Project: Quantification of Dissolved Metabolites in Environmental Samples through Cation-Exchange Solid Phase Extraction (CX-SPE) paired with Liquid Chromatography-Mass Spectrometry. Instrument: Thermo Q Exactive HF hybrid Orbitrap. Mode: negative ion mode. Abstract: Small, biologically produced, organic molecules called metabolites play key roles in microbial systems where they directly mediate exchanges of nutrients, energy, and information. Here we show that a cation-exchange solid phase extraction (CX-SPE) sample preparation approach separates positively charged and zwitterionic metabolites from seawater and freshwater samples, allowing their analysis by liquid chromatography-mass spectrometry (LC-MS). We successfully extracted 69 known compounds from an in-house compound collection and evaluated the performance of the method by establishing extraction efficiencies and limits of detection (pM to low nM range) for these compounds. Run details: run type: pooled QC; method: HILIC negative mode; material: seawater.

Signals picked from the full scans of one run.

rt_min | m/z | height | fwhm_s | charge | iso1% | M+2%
18.85 | 85.003 | 3.9e4 | 33 | - | - | -
18.87 | 137.046 | 8.6e4 | 47 | - | - | -
18.87 | 112.998 | 6.4e4 | 12 | - | - | -
18.87 | 182.057 | 5.1e4 | 22 | - | - | -
18.87 | 93.018 | 4.3e4 | 25 | - | - | -
18.89 | 206.068 | 4.8e4 | 24 | - | - | -
18.90 | 61.027 | 8.0e4 | 25 | - | - | -
18.90 | 61.004 | 4.7e4 | 32 | - | - | -
18.92 | 138.987 | 3.9e4 | 12 | - | - | -
18.95 | 61.998 | 7.0e4 | 29 | - | - | -
19.00 | 215.010 | 1.1e5 | 4 | - | - | -
19.00 | 112.984 | 1.1e5 | 10 | - | - | -
19.02 | 61.017 | 2.4e5 | 13 | - | - | -
19.03 | 112.998 | 5.4e4 | 9 | - | - | -
19.05 | 87.019 | 8.4e4 | 202 | - | - | -
19.10 | 76.990 | 5.3e4 | 208 | - | - | -
19.12 | 114.935 | 7.3e4 | 5 | - | - | -
19.13 | 125.899 | 5.1e4 | 7 | - | - | -
19.13 | 227.026 | 4.2e4 | 12 | - | - | -
19.16 | 166.957 | 1.5e5 | 385 | - | - | -
19.18 | 61.027 | 6.8e4 | 39 | - | - | -
19.21 | 61.017 | 1.9e5 | 8 | - | - | -
19.21 | 211.912 | 6.9e4 | 9 | - | - | -
19.21 | 242.176 | 4.7e4 | 115 | - | - | -
19.28 | 370.863 | 4.2e4 | 77 | - | - | -
19.30 | 93.018 | 6.2e4 | 7 | - | - | -
19.30 | 230.068 | 4.7e4 | 92 | - | - | -
19.31 | 212.878 | 6.5e4 | 11 | - | - | -
19.31 | 350.870 | 4.5e4 | 25 | - | - | -
19.33 | 172.970 | 2.2e5 | 397 | - | - | -
19.33 | 120.971 | 1.9e5 | 347 | - | - | -
19.33 | 212.132 | 7.0e4 | 89 | - | - | -
19.33 | 68.024 | 4.1e4 | 28 | - | - | -
19.35 | 122.967 | 3.2e5 | 394 | - | - | -
19.35 | 214.080 | 2.4e5 | 268 | - | - | -
19.35 | 241.084 | 8.3e4 | 10 | - | - | -
19.35 | 212.017 | 6.4e4 | 35 | - | - | -
19.35 | 227.024 | 5.6e4 | 23 | - | - | -
19.36 | 93.020 | 5.1e4 | 15 | - | - | -
19.38 | 87.044 | 1.3e5 | 144 | - | - | -
19.39 | 212.236 | 4.9e4 | 13 | - | - | -
19.39 | 201.089 | 4.6e4 | 12 | - | - | -
19.39 | 157.086 | 4.5e4 | 11 | - | - | -
19.39 | 66.017 | 4.4e4 | 22 | - | - | -
19.41 | 141.000 | 1.4e5 | 87 | - | - | -
19.41 | 192.088 | 4.0e4 | 29 | - | - | -
19.43 | 244.976 | 5.9e4 | 15 | - | - | -
19.48 | 112.998 | 7.3e4 | 46 | - | - | -
19.51 | 173.957 | 8.9e4 | 86 | - | - | -
19.51 | 114.935 | 8.0e4 | 7 | - | - | -
19.51 | 178.073 | 6.4e4 | 28 | - | - | -
19.51 | 234.100 | 5.8e4 | 56 | - | - | -
19.51 | 125.899 | 5.6e4 | 47 | - | - | -
19.51 | 195.052 | 4.4e4 | 93 | - | - | -
19.52 | 99.055 | 1.0e5 | 197 | - | - | -
19.52 | 182.490 | 5.0e4 | 18 | - | - | -
19.52 | 134.054 | 4.7e4 | 39 | - | - | -
19.52 | 79.956 | 4.2e4 | 46 | - | - | -
19.52 | 370.863 | 4.2e4 | 32 | - | - | -
19.52 | 159.011 | 4.1e4 | 29 | - | - | -
19.52 | 82.048 | 4.0e4 | 22 | - | - | -
19.54 | 153.066 | 4.4e4 | 23 | - | - | -
19.54 | 155.946 | 4.1e4 | 35 | - | - | -
19.54 | 82.960 | 4.0e4 | 32 | - | - | -
19.56 | 205.986 | 4.3e4 | 9 | - | - | -
19.56 | 143.070 | 4.2e4 | 89 | - | - | -
19.57 | 310.878 | 5.3e4 | 89 | - | - | -
19.57 | 88.987 | 4.4e4 | 13 | - | - | -
19.57 | 267.100 | 4.4e4 | 62 | - | - | -
19.59 | 251.105 | 4.3e4 | 116 | - | - | -
19.59 | 85.003 | 4.3e4 | 22 | - | - | -
19.61 | 115.075 | 1.2e5 | 410 | - | - | -
19.61 | 144.019 | 5.5e4 | 53 | - | - | -
19.61 | 178.933 | 4.0e4 | 20 | - | - | -
19.61 | 207.052 | 3.9e4 | 11 | - | - | -
19.62 | 61.116 | 1.6e5 | 7 | - | - | -
19.64 | 187.073 | 4.6e4 | 78 | - | - | -
19.64 | 92.013 | 4.1e4 | 126 | - | - | -
19.66 | 61.002 | 1.7e5 | 6 | - | - | -
19.66 | 116.933 | 5.5e4 | 160 | - | - | -
19.67 | 114.935 | 8.4e4 | 14 | - | - | -
19.67 | 312.012 | 4.7e4 | 44 | - | - | -
19.67 | 134.864 | 4.4e4 | 99 | - | - | -
19.67 | 212.236 | 4.1e4 | 11 | - | - | -
19.69 | 227.025 | 5.0e4 | 41 | - | - | -
19.70 | 354.878 | 4.2e4 | 9 | - | - | -
19.70 | 211.062 | 4.2e4 | 12 | - | - | -
19.72 | 170.996 | 4.3e4 | 45 | - | - | -
19.74 | 117.020 | 1.4e5 | 25 | - | - | -
19.74 | 165.041 | 9.0e4 | 13 | - | - | -
19.74 | 109.003 | 6.1e4 | 8 | - | - | -
19.74 | 110.071 | 4.3e4 | 111 | - | - | -
19.75 | 252.100 | 3.9e4 | 39 | - | - | -
19.77 | 148.070 | 4.3e4 | 50 | - | - | -
19.77 | 192.088 | 3.9e4 | 23 | - | - | -
19.79 | 61.027 | 7.4e4 | 23 | - | - | -
19.79 | 259.095 | 4.1e4 | 14 | - | - | -
19.80 | 227.105 | 4.9e4 | 11 | - | - | -
19.80 | 440.861 | 4.2e4 | 27 | - | - | -
19.80 | 273.111 | 4.0e4 | 23 | - | - | -
